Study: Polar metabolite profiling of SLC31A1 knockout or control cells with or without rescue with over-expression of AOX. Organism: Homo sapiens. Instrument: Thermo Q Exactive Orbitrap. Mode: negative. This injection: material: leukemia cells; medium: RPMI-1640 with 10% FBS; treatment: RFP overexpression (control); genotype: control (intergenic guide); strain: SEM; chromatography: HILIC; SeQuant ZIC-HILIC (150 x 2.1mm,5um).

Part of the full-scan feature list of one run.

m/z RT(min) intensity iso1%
223.046 9.35 1.8e5 -
302.052 9.35 1.8e5 -
319.068 9.35 1.2e5 -
350.977 9.35 1.2e5 -
387.060 9.35 1.1e5 -
396.068 9.35 1.1e5 -
338.045 9.35 9.7e4 -
403.052 9.35 9.6e4 -
348.047 9.35 9.0e4 -
296.071 9.35 8.9e4 -
261.026 9.35 8.8e4 -
490.073 9.35 8.5e4 -
412.108 9.35 8.1e4 -
402.105 9.35 7.7e4 -
344.061 9.37 3.3e5 28
71.014 9.38 1.0e6 -
121.030 9.38 7.3e5 -
147.043 9.38 2.7e5 -
321.083 9.38 2.6e5 -
289.057 9.38 1.9e5 -
175.075 9.38 1.8e5 -
112.986 9.38 1.3e5 -
226.036 9.38 1.3e5 -
277.144 9.38 1.2e5 -
274.057 9.38 1.2e5 -
109.041 9.38 1.2e5 -
112.004 9.38 1.2e5 -
322.079 9.38 1.2e5 -
239.060 9.38 8.2e4 -
466.091 9.38 7.8e4 -
232.984 9.38 7.2e4 -
315.083 9.40 7.5e4 -
152.060 9.40 8.2e5 -
168.028 9.40 3.5e5 -
145.051 9.40 2.0e5 -
189.041 9.40 1.7e5 -
142.015 9.40 1.7e5 -
262.065 9.40 1.2e5 -
322.981 9.40 1.0e5 -
376.004 9.40 9.3e4 -
246.034 9.40 9.0e4 -
555.123 9.40 8.6e4 -
493.121 9.40 8.4e4 -
364.060 9.40 7.7e4 -
112.988 9.43 1.3e6 -
175.085 9.43 1.1e6 -
102.056 9.43 1.1e6 -
390.082 9.43 3.9e5 -
136.041 9.43 2.7e5 -
143.108 9.43 2.4e5 -
535.027 9.43 1.7e5 -
350.074 9.43 1.4e5 -
210.983 9.43 1.4e5 -
243.051 9.43 1.2e5 -
375.057 9.43 1.2e5 -
242.177 9.43 9.3e4 -
445.099 9.43 8.7e4 -
303.054 9.43 8.3e4 -
547.093 9.43 7.8e4 -
262.056 9.43 7.4e4 -
396.089 9.43 7.2e4 -
278.999 9.45 2.2e5 -
214.049 9.45 1.4e6 -
127.999 9.45 7.5e5 -
106.996 9.45 7.3e5 -
366.069 9.45 1.8e5 -
116.983 9.45 1.7e5 -
86.025 9.45 1.5e5 -
164.028 9.45 1.5e5 -
146.000 9.45 1.5e5 -
84.009 9.45 1.3e5 -
230.067 9.45 8.2e4 -
338.074 9.45 7.7e4 -
257.982 9.47 2.6e5 -
534.123 9.48 1.3e6 19
78.959 9.48 3.6e5 -
115.040 9.48 2.1e5 -
171.139 9.48 2.1e5 -
87.045 9.48 9.5e4 -
433.064 9.48 8.8e4 -
321.065 9.48 7.3e4 -
205.036 9.50 4.8e5 -
130.051 9.50 4.0e5 -
393.068 9.50 3.9e5 -
154.028 9.50 3.8e5 -
201.041 9.50 3.7e5 -
329.113 9.50 2.4e5 -
220.033 9.50 2.3e5 -
893.228 9.50 2.3e5 -
118.030 9.50 1.5e5 -
135.986 9.50 1.3e5 -
365.074 9.50 1.2e5 -
154.994 9.50 1.2e5 -
505.144 9.50 1.1e5 -
276.073 9.50 9.5e4 -
261.073 9.50 8.2e4 -
275.092 9.50 8.1e4 -
476.074 9.50 7.9e4 -
246.063 9.50 7.3e4 -
78.959 9.52 8.6e5 -
358.092 9.52 3.5e5 -
401.017 9.52 3.4e5 -
72.993 9.52 2.8e5 -
152.012 9.52 2.7e5 -
242.080 9.52 2.4e5 -
159.030 9.52 2.0e5 -
227.961 9.52 1.8e5 -
283.067 9.52 1.7e5 -
161.046 9.52 1.3e5 -
229.959 9.52 1.1e5 -
297.083 9.52 1.0e5 -
164.036 9.52 8.1e4 -
238.979 9.52 7.8e4 -
550.118 9.55 9.4e5 24
218.036 9.55 5.8e5 -
225.065 9.55 2.5e5 -
862.161 9.55 1.8e5 -
909.221 9.55 1.8e5 -
228.064 9.55 1.6e5 -
167.035 9.55 1.6e5 -
227.202 9.55 1.4e5 -
112.004 9.55 1.4e5 -
162.041 9.55 9.6e4 -
438.088 9.55 9.5e4 -
280.983 9.55 9.0e4 -
244.986 9.55 8.4e4 -
225.041 9.55 7.5e4 -
374.087 9.57 7.7e5 -
386.067 9.57 6.6e5 -
686.126 9.57 6.7e5 37
122.985 9.57 4.4e5 -
174.965 9.57 4.0e5 -
76.012 9.57 2.9e5 -
95.962 9.57 2.5e5 -
201.982 9.57 2.0e5 -
280.036 9.57 1.7e5 -
156.001 9.57 1.6e5 -
144.030 9.57 1.4e5 -
733.188 9.57 1.3e5 -
494.084 9.57 8.2e4 -
230.986 9.57 8.1e4 -
344.980 9.57 8.1e4 -
552.123 9.59 9.6e4 -
319.031 9.60 1.5e6 11
307.065 9.60 9.9e5 6
137.041 9.60 9.6e5 -
267.072 9.60 6.1e5 -
249.062 9.60 6.0e5 10
433.081 9.60 3.7e5 19
331.049 9.60 3.0e5 -
477.070 9.60 2.5e5 -
193.008 9.60 2.2e5 -
189.041 9.60 1.9e5 -
197.978 9.60 1.9e5 -
387.068 9.60 1.9e5 -
375.090 9.60 1.4e5 19
181.015 9.60 1.3e5 -
525.037 9.60 8.4e4 -
317.052 9.60 8.3e4 -
309.083 9.60 7.6e4 -
197.913 9.60 7.5e4 -
330.097 9.60 7.4e4 -
255.015 9.60 7.4e4 -
689.130 9.62 9.0e4 -
154.003 9.62 2.5e5 -
198.986 9.62 2.1e5 -
199.171 9.62 1.8e5 -
300.050 9.62 1.8e5 -
213.002 9.62 1.4e5 -
383.063 9.62 1.1e5 -
153.946 9.62 1.0e5 -
156.996 9.62 9.8e4 -
260.072 9.62 9.1e4 -
294.994 9.62 7.8e4 -
432.084 9.64 8.0e4 -
191.011 9.65 2.7e5 -
114.020 9.65 1.9e5 -
149.046 9.65 1.6e5 -
467.085 9.65 1.3e5 -
353.054 9.65 1.2e5 -
257.031 9.65 1.1e5 -
143.072 9.65 1.1e5 -
306.066 9.65 1.1e5 -
257.982 9.67 3.3e5 17
71.014 9.67 1.0e6 -
495.080 9.67 3.1e5 -
568.131 9.67 2.8e5 -
487.095 9.67 2.4e5 31
153.991 9.67 2.4e5 -
96.009 9.67 1.8e5 -
469.085 9.67 1.7e5 -
153.031 9.67 1.4e5 -
175.089 9.67 1.2e5 -
210.983 9.67 1.1e5 -
129.056 9.67 9.6e4 -
381.069 9.67 7.3e4 -
566.115 9.69 4.7e5 -
117.019 9.70 1.6e6 -
193.036 9.70 1.1e6 -
274.057 9.70 3.2e5 -
